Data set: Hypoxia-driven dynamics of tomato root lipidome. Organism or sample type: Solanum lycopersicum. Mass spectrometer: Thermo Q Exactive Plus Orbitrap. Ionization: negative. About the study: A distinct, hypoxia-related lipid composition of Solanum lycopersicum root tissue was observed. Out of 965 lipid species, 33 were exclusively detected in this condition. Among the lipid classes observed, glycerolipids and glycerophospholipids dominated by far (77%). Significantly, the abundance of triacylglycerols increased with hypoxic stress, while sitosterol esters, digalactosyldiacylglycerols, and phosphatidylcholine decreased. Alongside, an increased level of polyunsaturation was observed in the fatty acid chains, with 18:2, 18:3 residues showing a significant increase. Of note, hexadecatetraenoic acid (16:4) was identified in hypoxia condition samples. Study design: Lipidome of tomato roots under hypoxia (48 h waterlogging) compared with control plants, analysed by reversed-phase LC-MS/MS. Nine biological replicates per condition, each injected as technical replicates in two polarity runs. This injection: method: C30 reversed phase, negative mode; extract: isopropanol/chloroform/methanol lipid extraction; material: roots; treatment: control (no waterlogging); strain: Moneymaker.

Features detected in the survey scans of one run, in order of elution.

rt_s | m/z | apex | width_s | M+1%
1203 | 998.7226 | 1.4e5 | 10 | 65
1204 | 335.8563 | 1.0e5 | 43 | -
1204 | 159.0408 | 8.4e4 | 22 | -
1204 | 888.6789 | 6.5e4 | 14 | -
1206 | 158.9106 | 9.3e4 | 22 | -
1206 | 287.8663 | 5.7e4 | 53 | -
1206 | 769.5845 | 5.7e4 | 8 | -
1206 | 116.8872 | 5.3e4 | 13 | -
1206 | 144.8670 | 5.3e4 | 48 | -
1207 | 723.5789 | 1.0e5 | 8 | 38
1209 | 629.1268 | 8.2e4 | 29 | -
1212 | 117.9178 | 5.2e5 | 43 | -
1212 | 112.9802 | 1.8e5 | 48 | -
1214 | 115.9151 | 1.2e5 | 38 | -
1214 | 322.7979 | 7.9e4 | 40 | -
1214 | 144.9163 | 6.4e4 | 18 | -
1215 | 118.9352 | 2.1e5 | 241 | -
1215 | 134.9207 | 1.9e5 | 50 | -
1215 | 101.9228 | 1.5e5 | 43 | -
1215 | 333.8561 | 1.4e5 | 212 | -
1215 | 115.9406 | 9.2e4 | 241 | -
1215 | 144.9285 | 8.4e4 | 71 | -
1215 | 158.8922 | 8.3e4 | 14 | -
1215 | 144.9789 | 6.7e4 | 63 | -
1215 | 242.9057 | 5.7e4 | 18 | -
1215 | 288.8651 | 5.5e4 | 18 | -
1215 | 202.8568 | 5.0e4 | 27 | -
1215 | 294.9505 | 4.9e4 | 27 | -
1217 | 221.8785 | 2.1e5 | 300 | -
1217 | 115.9237 | 1.5e5 | 271 | -
1217 | 856.6530 | 1.2e5 | 6 | 40
1217 | 338.8579 | 1.0e5 | 127 | -
1217 | 860.6392 | 8.5e4 | 11 | 72
1217 | 112.9977 | 8.3e4 | 32 | -
1219 | 130.9278 | 3.0e5 | 42 | -
1219 | 334.8548 | 1.6e5 | 74 | -
1219 | 182.9879 | 1.5e5 | 541 | -
1219 | 184.8891 | 1.3e5 | 303 | 20
1220 | 219.8783 | 3.1e5 | 306 | -
1220 | 712.6104 | 1.3e5 | 13 | 39
1220 | 127.0388 | 1.1e5 | 47 | -
1220 | 115.9607 | 9.9e4 | 72 | -
1220 | 116.9690 | 5.9e4 | 24 | -
1222 | 113.0233 | 3.0e5 | 21 | -
1222 | 780.5975 | 9.2e4 | 10 | 43
1222 | 251.8854 | 5.3e4 | 72 | -
1222 | 827.5916 | 4.9e4 | 19 | -
1223 | 158.9899 | 7.5e4 | 66 | -
1225 | 115.8783 | 1.1e5 | 21 | -
1230 | 960.7065 | 5.9e4 | 10 | 67
1230 | 193.9308 | 5.8e4 | 79 | -
1231 | 782.5253 | 1.3e5 | 8 | 49
1231 | 882.6232 | 6.0e4 | 11 | 61
1233 | 483.1958 | 9.0e4 | 29 | 37
1235 | 868.6081 | 3.1e5 | 13 | 38
1235 | 115.9154 | 1.3e5 | 61 | -
1235 | 158.9681 | 1.3e5 | 92 | -
1235 | 115.9595 | 1.2e5 | 26 | -
1235 | 144.9163 | 7.4e4 | 27 | -
1235 | 843.6778 | 4.9e4 | 13 | -
1236 | 113.0230 | 2.8e5 | 18 | -
1236 | 159.0391 | 1.0e5 | 19 | -
1236 | 116.9679 | 7.2e4 | 37 | -
1238 | 737.5945 | 3.3e5 | 11 | 50
1238 | 783.6000 | 2.4e5 | 8 | 44
1238 | 437.2061 | 2.4e5 | 107 | 35
1238 | 158.9814 | 1.2e5 | 167 | -
1238 | 112.9977 | 8.7e4 | 11 | -
1238 | 956.6662 | 7.7e4 | 18 | 61
1238 | 768.5979 | 7.0e4 | 10 | -
1238 | 700.6105 | 6.4e4 | 8 | -
1239 | 115.8784 | 1.1e5 | 6 | -
1239 | 842.6731 | 6.5e4 | 19 | -
1239 | 239.0597 | 5.3e4 | 14 | -
1241 | 879.6354 | 1.5e5 | 11 | 59
1243 | 898.6550 | 1.4e5 | 8 | 49
1243 | 115.9159 | 9.8e4 | 22 | -
1243 | 159.0408 | 8.4e4 | 13 | -
1243 | 763.6094 | 7.9e4 | 10 | 72
1243 | 116.9690 | 5.8e4 | 32 | -
1243 | 144.9799 | 4.9e4 | 19 | -
1243 | 165.0400 | 4.8e4 | 13 | -
1244 | 809.6151 | 5.4e4 | 10 | -
1246 | 115.9607 | 9.5e4 | 13 | -
1246 | 158.8922 | 8.5e4 | 16 | -
1247 | 712.6103 | 3.6e5 | 11 | 52
1247 | 826.5879 | 3.0e5 | 10 | 60
1247 | 112.9803 | 1.9e5 | 18 | -
1247 | 115.8796 | 1.0e5 | 21 | -
1247 | 853.6198 | 6.9e4 | 11 | -
1247 | 854.6246 | 6.1e4 | 8 | -
1249 | 134.8935 | 5.2e5 | 13 | -
1249 | 780.5978 | 3.3e5 | 11 | 50
1249 | 176.9125 | 3.0e5 | 6 | -
1249 | 189.8883 | 8.7e4 | 306 | -
1251 | 164.8946 | 1.0e5 | 151 | -
1251 | 332.8268 | 9.1e4 | 42 | -
1252 | 112.9977 | 7.1e4 | 11 | -
1252 | 196.8540 | 5.6e4 | 48 | -
1254 | 772.5872 | 1.3e5 | 8 | 40
1256 | 810.6007 | 8.0e4 | 11 | 54
1256 | 193.9308 | 6.1e4 | 8 | -
1257 | 551.1990 | 2.9e5 | 43 | 34
1259 | 146.9224 | 3.0e5 | 273 | -
1259 | 763.6097 | 8.3e4 | 10 | -
1259 | 299.9194 | 8.0e4 | 24 | -
1260 | 840.6129 | 1.1e5 | 11 | 55
1260 | 334.8238 | 4.7e4 | 37 | -
1262 | 248.9604 | 9.8e4 | 42 | -
1262 | 158.8922 | 9.3e4 | 35 | -
1262 | 257.9086 | 7.8e4 | 48 | -
1262 | 287.8664 | 6.3e4 | 27 | -
1264 | 112.9802 | 2.0e5 | 26 | -
1264 | 789.6263 | 6.1e4 | 8 | -
1265 | 527.4474 | 2.7e5 | 10 | 30
1265 | 112.9450 | 2.1e5 | 21 | -
1265 | 188.8872 | 1.5e5 | 172 | -
1267 | 872.6838 | 2.9e5 | 10 | 50
1267 | 867.6367 | 1.2e5 | 11 | 55
1267 | 158.9678 | 1.0e5 | 21 | -
1267 | 115.8786 | 1.0e5 | 34 | -
1267 | 119.9231 | 9.5e4 | 31 | -
1267 | 112.9977 | 7.9e4 | 16 | -
1267 | 335.8562 | 7.7e4 | 27 | -
1267 | 116.9231 | 6.6e4 | 31 | -
1267 | 116.8860 | 6.4e4 | 35 | -
1267 | 144.9163 | 5.9e4 | 14 | -
1268 | 138.0185 | 2.7e5 | 387 | -
1268 | 161.8931 | 1.1e5 | 148 | -
1268 | 157.9001 | 9.6e4 | 34 | -
1268 | 854.6282 | 6.3e4 | 10 | 57
1270 | 226.9782 | 5.3e5 | 133 | -
1270 | 117.9178 | 4.2e5 | 16 | -
1270 | 200.8583 | 4.1e5 | 26 | -
1270 | 259.9008 | 1.5e5 | 29 | -
1270 | 127.0388 | 1.1e5 | 22 | -
1270 | 330.8572 | 9.7e4 | 29 | -
1270 | 201.8586 | 9.4e4 | 26 | -
1270 | 256.9064 | 7.3e4 | 26 | -
1270 | 338.8579 | 6.7e4 | 29 | -
1270 | 116.9313 | 5.8e4 | 18 | -
1270 | 584.1397 | 5.8e4 | 31 | -
1272 | 142.9279 | 4.7e5 | 23 | -
1272 | 333.8562 | 1.2e5 | 26 | -
1272 | 798.6023 | 1.1e5 | 10 | 50
1273 | 902.6947 | 3.9e5 | 14 | 55
1273 | 637.5895 | 7.3e4 | 10 | -
1275 | 764.6030 | 1.8e5 | 10 | 45
1275 | 116.9238 | 7.5e4 | 19 | -
1276 | 696.6157 | 2.6e5 | 10 | 40
1278 | 142.9279 | 5.0e5 | 18 | -
1278 | 112.9806 | 2.3e5 | 31 | -
1278 | 115.9152 | 1.2e5 | 34 | -
1278 | 112.9977 | 1.0e5 | 14 | -
1278 | 824.6188 | 8.6e4 | 10 | 48
1278 | 158.9090 | 8.3e4 | 47 | -
1278 | 144.9164 | 6.3e4 | 16 | -
1278 | 158.9835 | 5.1e4 | 23 | -
1280 | 113.0242 | 1.6e5 | 8 | -
1280 | 334.8549 | 1.1e5 | 31 | -
1280 | 115.8798 | 9.0e4 | 16 | -
1280 | 115.9609 | 8.6e4 | 8 | -
1280 | 159.0412 | 7.0e4 | 15 | -
1280 | 116.9692 | 5.4e4 | 18 | -
1281 | 130.9278 | 3.1e5 | 24 | -
1281 | 112.9460 | 2.0e5 | 16 | -
1281 | 156.8939 | 1.8e5 | 232 | -
1281 | 158.9814 | 1.0e5 | 91 | -
1281 | 115.9228 | 9.0e4 | 27 | -
1281 | 116.9316 | 5.8e4 | 13 | -
1283 | 134.8935 | 5.3e5 | 29 | -
1283 | 212.8491 | 8.2e4 | 26 | -
1283 | 135.8937 | 7.3e4 | 29 | -
1283 | 158.9109 | 7.1e4 | 16 | -
1283 | 158.9900 | 6.2e4 | 78 | -
1283 | 332.8555 | 6.2e4 | 26 | -
1283 | 196.8784 | 5.9e4 | 24 | -
1284 | 117.9178 | 4.4e5 | 10 | -
1284 | 112.9804 | 2.0e5 | 30 | -
1284 | 158.9681 | 1.2e5 | 35 | -
1284 | 158.9685 | 1.0e5 | 38 | -
1284 | 974.7227 | 1.0e5 | 8 | 74
1286 | 112.9449 | 1.9e5 | 27 | -
1286 | 938.6555 | 1.2e5 | 10 | 50
1288 | 984.6458 | 1.3e5 | 10 | 66
1289 | 794.6135 | 5.5e4 | 13 | -
1291 | 752.6030 | 1.8e5 | 10 | 45
1291 | 726.6259 | 6.1e4 | 14 | -
1291 | 879.6367 | 4.9e4 | 11 | -
1293 | 684.6156 | 3.9e5 | 8 | 44
1293 | 947.5325 | 1.0e5 | 11 | 57
1294 | 103.0387 | 2.0e5 | 800 | -
1297 | 896.6392 | 9.0e4 | 11 | 62
1299 | 146.9224 | 3.1e5 | 42 | -
1300 | 332.8269 | 9.3e4 | 23 | -
1300 | 796.5409 | 5.0e4 | 8 | 60
1302 | 810.5930 | 5.1e5 | 10 | 61
1302 | 112.9804 | 2.0e5 | 29 | -
1302 | 259.9008 | 1.3e5 | 26 | -
1302 | 158.8922 | 7.5e4 | 21 | -
